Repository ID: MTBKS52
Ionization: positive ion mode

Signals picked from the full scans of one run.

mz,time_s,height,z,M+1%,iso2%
107.957,39,1.0e1,-,-,-
128.957,39,2.2e1,-,-,-
142.966,39,2.1e1,-,-,-
129.047,39,9.9e0,-,-,-
146.166,41,4.5e1,-,-,-
270.949,42,7.2e1,-,-,-
756.804,42,1.9e1,-,-,-
157.020,42,1.9e1,-,-,-
256.943,43,8.4e1,-,-,-
112.969,43,5.2e1,-,-,-
105.009,43,4.7e1,-,-,-
183.965,43,4.4e1,-,-,-
115.995,43,2.2e1,-,-,-
675.807,43,2.2e1,-,-,-
156.018,43,6.0e1,-,-,-
130.019,43,3.8e1,-,-,-
100.038,43,1.3e1,-,-,-
102.017,43,5.9e0,-,-,-
145.944,44,2.0e1,-,-,-
1167.453,47,9.1e1,-,-,-
214.849,49,7.0e1,-,-,-
120.067,51,9.5e1,-,-,-
305.136,51,8.9e1,-,-,-
104.068,51,7.0e1,-,-,-
664.913,53,1.9e1,-,-,-
111.033,53,1.9e1,-,-,-
161.090,55,6.4e1,-,-,-
900.213,56,8.4e1,-,-,-
109.030,57,7.6e1,-,-,-
279.080,57,3.0e1,-,-,-
134.045,58,6.0e1,-,-,-
836.139,58,8.5e1,-,-,-
157.008,60,4.7e1,-,-,-
605.042,60,1.1e1,-,-,-
775.121,60,4.1e1,-,-,-
147.079,61,8.3e1,-,-,-
530.055,61,4.1e1,-,-,-
139.049,61,1.5e1,-,-,-
396.035,62,8.1e1,-,-,-
838.095,62,1.6e1,-,-,-
